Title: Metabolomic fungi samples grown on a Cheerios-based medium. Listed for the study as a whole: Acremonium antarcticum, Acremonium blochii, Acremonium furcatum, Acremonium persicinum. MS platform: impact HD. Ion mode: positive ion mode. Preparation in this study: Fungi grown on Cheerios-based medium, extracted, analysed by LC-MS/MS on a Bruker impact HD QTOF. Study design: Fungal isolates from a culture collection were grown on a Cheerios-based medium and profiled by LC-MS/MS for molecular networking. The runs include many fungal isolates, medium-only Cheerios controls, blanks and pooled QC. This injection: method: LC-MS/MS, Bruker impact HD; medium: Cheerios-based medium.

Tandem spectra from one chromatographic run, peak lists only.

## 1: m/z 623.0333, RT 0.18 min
strong (>30%): 540.0051 558.0172 623.0334
medium (5-30%): 125.8701 125.9907 329.9552 331.9531 351.9562 353.9587 373.9596 393.9722 413.9791 414.9562 415.9723 455.9851 475.9908 477.9874 541.0120
weak (<5%): 274.9338 287.9494 288.9302 352.9415 411.9799 457.9879 478.9966 539.9382 542.0150

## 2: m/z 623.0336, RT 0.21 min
strong (>30%): 540.0066 623.0314
medium (5-30%): 331.9537 393.9684 395.9621 413.9769 415.9758 455.9852 457.9850 475.9923 477.9856 541.0104 558.0169
weak (<5%): 247.9300 269.9379 289.9390 291.9330 292.9172 329.9550 333.9451 353.9496 414.9690

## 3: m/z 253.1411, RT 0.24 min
strong (>30%): 136.0604
medium (5-30%): 81.0685 99.0417 109.0631 123.0777 124.0376 137.0636 253.1400
weak (<5%): 118.0895 173.1324 202.1024 211.0635

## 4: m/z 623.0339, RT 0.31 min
strong (>30%): 477.9900 540.0078 558.0167 623.0325
medium (5-30%): 287.9501 289.9477 290.9278 309.9563 331.9526 353.9514 393.9656 413.9784 415.9717 455.9869 475.9949 479.0023 541.0140 559.0190
weak (<5%): 204.9689 247.9326 334.9318 351.9526 391.9757 395.9598

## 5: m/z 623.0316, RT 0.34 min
strong (>30%): 540.0060 623.0357
medium (5-30%): 290.9276 331.9527 351.9574 393.9659 413.9743 415.9744 455.9866 475.9898 477.9883 541.0095 558.0151
weak (<5%): 136.0596 245.9359 269.9378 337.1039 395.9648 456.9959

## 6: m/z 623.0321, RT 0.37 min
strong (>30%): 477.9910 540.0065 623.0320
medium (5-30%): 287.9440 351.9563 393.9724 413.9745 415.9724 455.9819 475.9904 541.0187 558.0153 559.0128
weak (<5%): 125.9907 243.9372 291.9357 292.9170 353.9471 354.9377 414.9761 457.9817

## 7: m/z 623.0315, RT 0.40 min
strong (>30%): 477.9901 540.0070 558.0163 623.0329
medium (5-30%): 289.9407 291.9413 331.9573 351.9607 393.9714 413.9749 415.9683 455.9885 475.9928 478.9730 478.9988 540.9890
weak (<5%): 204.9738 288.9924 309.9520 353.9568 395.9655

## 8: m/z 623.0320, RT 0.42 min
strong (>30%): 477.9909 540.0052 623.0325
medium (5-30%): 331.9574 351.9556 373.9666 393.9686 395.9698 413.9747 414.9650 415.9733 416.9553 455.9818 457.9767 475.9940 478.9857 541.0060 558.0195
weak (<5%): 269.9283 287.9408 289.9429 291.9479 325.1580 371.9718 391.9743 559.0174

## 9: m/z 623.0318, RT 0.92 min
strong (>30%): 477.9872 540.0063 623.0295
medium (5-30%): 247.9308 274.9310 289.9445 291.9370 331.9541 349.9635 351.9559 393.9689 413.9728 415.9716 455.9875 475.9903 541.0076 558.0148 559.0175
weak (<5%): 269.9329 353.9608 354.9351 395.9657 416.9543 457.9771 494.0017

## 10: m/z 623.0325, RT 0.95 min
strong (>30%): 540.0067 623.0341
medium (5-30%): 309.9516 331.9489 393.9698 413.9732 415.9744 455.9876 457.9773 475.9980 477.9887 541.0037 558.0161
weak (<5%): 125.9965 204.9694 247.9316 290.9251 329.9569 351.9634 353.9557 391.9719 395.9684

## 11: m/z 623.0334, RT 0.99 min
strong (>30%): 540.0073 623.0328
medium (5-30%): 290.9265 331.9492 391.9738 393.9666 413.9795 415.9714 455.9886 475.9912 477.9922 541.0102 558.0153
weak (<5%): 191.9561 250.9144 289.9385 351.9595 352.9503 353.9546 395.9649 478.9944

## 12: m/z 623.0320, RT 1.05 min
strong (>30%): 540.0089 623.0327
medium (5-30%): 331.9519 333.9443 351.9624 393.9690 395.9598 413.9831 415.9698 455.9889 475.9928 477.9875 478.9890 541.0052 558.0148
weak (<5%): 125.9902 248.9751 289.9403 290.9306 291.9377 329.9590 354.9403 477.0098 542.0146

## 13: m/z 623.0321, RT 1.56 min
strong (>30%): 540.0076 558.0228 623.0314
medium (5-30%): 269.9323 274.9305 311.9457 331.9513 333.9465 337.1039 351.9567 353.9558 393.9740 395.9628 413.9738 414.9744 415.9682 455.9876 456.9884 457.9726 475.9933 477.9865 541.0057
weak (<5%): 229.9203 289.9374 290.0009 352.9372 373.9640 476.9932 560.0225

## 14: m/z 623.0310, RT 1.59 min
strong (>30%): 540.0082 623.0322
medium (5-30%): 289.9369 331.9447 337.1037 351.9606 393.9675 413.9773 415.9731 455.9825 475.9913 477.9879 541.0106 558.0146
weak (<5%): 269.9354 309.9512 331.0000 416.9543

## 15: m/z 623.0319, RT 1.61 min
strong (>30%): 477.9887 540.0031 623.0317
medium (5-30%): 125.9895 289.9443 331.9527 393.9671 413.9767 415.9724 455.9868 475.9913 478.9856 541.0129 558.0147
weak (<5%): 311.9498 333.9497 337.0969 349.9590 351.9552 353.9589

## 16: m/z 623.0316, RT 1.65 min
strong (>30%): 477.9883 540.0082 623.0318
medium (5-30%): 331.9530 351.9606 352.9422 353.9565 393.9724 413.9828 415.9741 455.9881 457.9757 475.9934 541.0121 558.0178
weak (<5%): 247.9352 287.9478 289.9465 329.9558 333.9481 456.9904 476.9797 542.0104 602.0399

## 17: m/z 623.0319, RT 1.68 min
strong (>30%): 477.9915 540.0063 558.0192 623.0319
medium (5-30%): 289.9420 331.9521 333.9509 353.9512 373.9637 393.9709 413.9786 415.9695 455.9883 475.9915 541.0102
weak (<5%): 185.9494 186.9615 248.9151 269.9353 290.9268 292.9225

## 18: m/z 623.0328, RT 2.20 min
strong (>30%): 540.0048 623.0327
medium (5-30%): 287.9484 289.9430 329.9558 331.9545 352.9515 393.9712 413.9737 415.9745 455.9873 457.9793 475.9981 477.9898 541.0114 558.0178
weak (<5%): 353.9501 373.9649

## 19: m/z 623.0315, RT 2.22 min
strong (>30%): 477.9911 540.0058 623.0333
medium (5-30%): 103.0051 291.9362 331.9510 333.9546 351.9609 393.9707 395.9677 413.9751 415.9774 455.9864 457.9810 475.9943 478.9893 541.0149 558.0142
weak (<5%): 168.0024 248.9786 289.9417 329.9508 411.9790

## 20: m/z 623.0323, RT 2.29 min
strong (>30%): 477.9882 540.0062 623.0328
medium (5-30%): 331.9520 351.9601 353.9565 393.9645 395.9655 413.9771 415.9675 455.9860 475.9934 541.0041 558.0178
weak (<5%): 274.9299 291.9350 354.9467 416.9549 478.9861 559.0156

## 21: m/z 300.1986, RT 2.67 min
strong (>30%): 161.0696
medium (5-30%): 102.0901 123.1162 134.0592 162.0726 193.1388 202.1038 216.1217
weak (<5%): 97.0639 123.0800 143.0925

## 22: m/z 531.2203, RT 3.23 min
strong (>30%): 277.1038
medium (5-30%): 278.1068 279.1254
weak (<5%): 195.0975 207.0969 237.1102

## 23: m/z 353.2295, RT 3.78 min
strong (>30%): 353.2290
medium (5-30%): 93.0710 95.0840 97.0632 109.0640 123.0784 135.0780 135.1177 137.0611 139.0744 151.1104 163.0766 167.0802 179.1074 181.0791 237.1104 335.2139 351.1416 351.1837 351.2144
weak (<5%): 83.0474 107.0839 109.1013 111.0786 123.0496 143.0852 165.0498 215.0063 241.1060 257.0960 277.1396 279.1527 287.1130 293.1734

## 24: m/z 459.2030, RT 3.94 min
strong (>30%): 207.0642 245.0804 385.2020
medium (5-30%): 113.0593 123.0401 149.0589 159.1182 177.0528 185.1049 195.0655 207.1387 208.0685 223.0616 246.0819 261.1111 283.1669 301.1790 311.1268 325.1420 327.1302 335.1258 343.1182 344.1219 345.1330 353.1394 355.1147 361.1302 363.1560 371.1462 373.1297 386.2060 395.1826 397.1662 398.1662 405.1684 423.1790

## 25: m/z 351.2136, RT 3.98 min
strong (>30%): 272.0670 299.0544
medium (5-30%): 165.0541 215.0099 228.0413 229.0476 243.0638 256.0740 257.0430 271.0591 273.0724 284.0311 287.0908 288.0946 300.0570 351.2134
weak (<5%): 244.0705 255.0669

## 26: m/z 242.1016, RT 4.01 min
strong (>30%): 177.0408 210.0757
medium (5-30%): 95.0476 110.0576 124.0386 134.0234 138.0553 139.0614 149.0463 150.0531 152.0339 166.0493 167.0572 195.0522 211.0771
weak (<5%): 119.0823 121.0630 123.0796 135.0269 182.0810

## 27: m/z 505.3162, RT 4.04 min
strong (>30%): 267.1729
medium (5-30%): 201.0997 237.1638 249.1613 268.1771
weak (<5%): 133.0994 141.0681 193.1218

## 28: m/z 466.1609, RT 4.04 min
strong (>30%): 210.0755 225.0653 242.0926
medium (5-30%): 106.0269 120.0421 138.0557 146.0204 153.0391 195.0910 197.0711 211.0822 226.0656 254.0921
weak (<5%): 167.0575 183.0889 223.0860 269.1887

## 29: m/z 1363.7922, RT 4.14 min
strong (>30%): 433.3113 434.3076 451.3214 452.3213 511.3410
medium (5-30%): 185.1389 207.1723 231.1376 232.1437 245.1539 246.1581 421.3103 463.2560 512.3387 615.3030 713.4051

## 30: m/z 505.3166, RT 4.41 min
strong (>30%): 267.1739
medium (5-30%): 141.0678 147.1174 237.1614 238.1645 249.1633 268.1758
weak (<5%): 97.0635 143.0831
